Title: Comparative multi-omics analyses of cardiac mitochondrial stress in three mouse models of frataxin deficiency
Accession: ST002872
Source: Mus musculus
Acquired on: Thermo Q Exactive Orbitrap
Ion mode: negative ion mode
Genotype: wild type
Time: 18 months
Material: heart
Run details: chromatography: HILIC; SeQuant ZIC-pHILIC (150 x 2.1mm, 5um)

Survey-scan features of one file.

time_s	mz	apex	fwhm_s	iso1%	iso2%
17	155.002	4.6e5	11	-	-
31	88.004	5.9e5	23	-	-
45	155.002	4.5e5	8	-	-
55	155.002	4.5e5	20	-	-
79	155.002	4.4e5	12	-	-
85	155.002	4.3e5	5	-	-
97	155.002	4.0e5	8	-	-
103	88.004	6.4e5	75	-	-
113	434.266	5.2e5	12	25	4
113	374.245	4.6e5	9	23	3
122	283.264	6.1e5	26	20	-
126	146.988	6.7e5	7	-	-
127	168.989	7.2e7	7	3	-
127	212.979	3.7e7	6	4	-
127	426.965	2.4e6	6	10	-
127	274.980	8.6e5	8	7	-
127	239.129	4.7e5	8	13	-
133	293.176	4.0e5	11	19	-
139	230.997	2.0e7	7	9	4
139	151.040	7.4e5	9	9	-
142	213.150	5.7e5	9	14	-
143	162.982	4.9e5	8	-	-
144	171.139	5.7e5	10	10	-
153	157.123	1.9e6	10	10	-
156	187.134	6.1e5	9	11	-
158	88.004	6.9e5	45	-	-
161	228.070	4.1e5	8	11	6
167	239.033	4.2e6	8	8	2
167	214.988	7.2e5	8	5	32
167	149.001	5.7e5	8	5	-
172	143.108	1.3e6	15	9	-
179	159.103	1.3e6	5	9	-
179	242.176	1.0e6	6	13	-
179	129.092	6.2e5	6	8	-
179	188.039	4.7e5	5	6	-
185	88.004	6.5e5	60	-	-
187	112.986	2.6e7	7	-	-
192	112.986	3.0e7	10	2	-
194	246.992	7.0e5	12	9	4
202	115.076	7.1e5	32	7	-
203	121.041	4.1e5	16	7	-
206	109.004	7.0e6	161	-	-
223	98.949	2.5e6	9	-	-
223	100.946	9.9e5	8	-	-
230	188.986	8.1e5	10	7	4
269	114.936	7.2e5	12	-	-
280	263.044	4.3e5	16	11	32
284	183.066	5.2e5	9	11	-
286	111.020	1.9e6	14	5	-
299	146.966	5.1e5	96	-	-
319	89.024	5.6e5	134	-	-
326	121.029	9.1e5	18	7	-
327	329.085	2.3e6	18	11	2
327	312.095	5.5e5	15	11	-
328	326.110	1.5e7	15	13	2
328	302.066	7.5e6	15	11	32
328	266.089	3.3e6	15	10	1
328	533.186	5.2e5	15	23	5
329	134.047	7.1e6	22	6	-
330	117.056	5.4e5	10	6	-
334	135.971	4.5e5	173	-	-
351	112.052	3.9e6	12	4	-
361	144.067	6.1e5	12	7	-
368	243.062	6.5e6	14	10	1
368	279.039	3.3e6	13	10	32
368	303.083	1.3e6	13	12	2
368	325.065	5.1e5	13	12	-
370	306.058	2.4e6	13	10	2
371	109.004	5.3e6	211	-	-
372	168.005	6.0e5	5	-	-
373	195.087	1.0e6	11	8	-
376	212.002	5.4e5	14	8	4
377	287.161	2.0e6	11	14	1
386	217.034	7.1e5	12	7	-
387	135.031	6.3e6	12	5	-
387	293.052	4.6e5	9	10	-
389	208.986	5.0e5	18	7	35
401	155.002	3.9e5	22	-	-
407	164.072	8.4e6	11	10	-
407	103.040	1.3e6	11	5	-
413	155.002	4.6e5	13	-	-
420	87.009	9.1e5	21	4	-
420	158.118	7.7e5	11	9	-
420	169.098	5.6e5	11	10	-
420	202.108	4.3e5	11	11	-
420	262.129	4.0e5	10	14	-
421	130.087	1.7e7	10	0	-
421	131.091	1.1e6	10	3	-
425	180.033	2.1e6	10	6	5
429	89.024	9.2e5	115	-	-
436	267.073	9.6e6	14	11	1
436	437.214	4.0e6	9	20	4
436	281.099	1.1e6	14	9	2
436	254.080	6.5e5	14	11	30
436	155.002	5.8e5	28	-	-
437	218.103	2.3e7	11	10	1
437	349.076	6.1e5	17	13	-
437	486.184	5.3e5	10	22	-
437	535.154	4.0e5	10	23	-
438	309.113	1.2e6	12	12	4
442	130.087	6.2e6	12	7	-
451	233.030	6.1e5	191	11	-
453	155.002	6.7e5	23	-	-
456	166.018	3.7e6	12	5	5
465	103.040	2.7e6	6	4	1
465	203.083	2.4e6	13	11	-
465	129.019	1.1e6	97	-	-
465	199.038	7.3e5	12	6	35
465	181.051	7.2e5	12	11	-
465	242.078	6.1e5	12	11	-
465	163.061	4.3e5	12	7	-
466	223.082	3.3e6	12	9	1
466	196.028	1.8e6	10	6	4
466	258.075	6.8e5	13	8	30
466	285.094	4.6e5	13	9	-
466	142.998	4.3e5	50	-	-
467	222.098	7.5e5	17	10	-
469	148.044	2.6e6	12	5	5
470	89.024	1.5e6	35	-	-
473	178.018	6.8e6	12	5	4
474	89.024	4.6e6	4	-	-
476	119.035	4.3e6	62	-	-
476	155.002	6.6e5	14	-	-
478	243.062	6.7e5	12	8	-
478	117.019	4.6e5	357	-	-
479	160.061	5.3e5	10	7	-
480	75.009	5.8e5	157	-	-
487	89.024	2.1e8	6	-	-
488	187.042	2.9e7	14	7	1
488	186.045	7.3e6	14	2	27
488	171.027	1.2e6	16	-	-
489	201.038	1.2e6	11	6	-
489	179.056	1.1e6	10	7	-
489	221.012	1.0e6	10	7	6
489	75.009	7.6e5	11	-	-
490	89.024	2.5e8	7	0	1
490	90.028	8.5e6	12	1	1
490	87.009	7.6e5	9	-	-
493	89.002	7.3e5	7	-	-
497	89.024	1.4e8	4	-	-
497	182.049	6.5e5	10	6	5
498	165.077	1.2e6	11	7	-
498	155.002	6.6e5	22	-	-
499	226.996	3.2e6	56	-	-
499	228.993	1.0e6	53	7	-
499	208.986	7.4e5	20	6	29
500	89.024	8.2e7	5	-	-
500	142.998	5.3e5	10	-	-
502	116.072	6.1e6	11	6	-
502	226.012	4.9e5	65	8	33
505	89.024	5.7e7	21	-	-
507	114.056	1.8e6	10	6	-
508	116.035	5.1e5	128	5	-
509	222.135	5.9e5	12	9	-
510	88.004	8.4e5	333	-	-
512	152.002	6.9e5	12	-	-
513	254.015	3.4e6	29	7	2
513	151.061	8.3e5	11	5	-
514	146.966	2.1e6	12	-	-
515	236.005	1.1e6	27	7	2
516	287.161	1.2e6	11	14	2
516	169.017	4.0e5	9	5	5
518	213.013	4.4e5	9	5	4
519	128.035	5.0e6	12	5	-
520	214.022	7.7e5	11	6	-
521	103.040	5.4e5	41	-	-
524	151.026	1.3e7	12	6	-
527	208.986	4.7e5	16	-	-
529	173.009	7.4e5	23	-	-
530	146.046	1.1e6	15	-	-
530	155.002	9.5e5	59	-	-
530	142.998	5.5e5	13	6	-
531	220.119	9.0e6	10	10	1
531	146.082	3.3e6	10	7	1
531	218.140	1.6e6	11	11	-
531	137.024	1.0e6	10	8	-
531	144.030	7.4e5	9	7	-
531	126.020	4.4e5	9	6	-
534	190.036	4.6e5	16	-	-
536	222.134	3.5e6	6	10	-
537	199.072	7.9e5	11	8	-
537	270.102	6.0e5	93	10	-
539	141.017	5.5e6	281	4	1
539	180.066	2.9e6	12	10	-
544	201.025	1.8e6	81	10	13
544	254.015	8.1e5	15	9	2
550	89.024	1.3e7	30	-	-
551	189.040	2.6e6	15	8	1
551	168.078	2.5e6	10	8	1
552	124.991	9.2e6	10	2	5
558	173.093	5.0e5	9	7	-
560	75.009	8.7e5	96	-	-
561	157.037	4.4e6	12	4	1
561	239.040	4.0e5	13	7	-
565	181.072	1.6e6	13	7	1
565	217.048	9.8e5	13	8	32
571	172.958	6.3e5	27	-	-
572	181.029	2.0e6	12	4	5
574	194.906	6.2e5	16	-	-
577	191.020	4.5e6	14	6	1
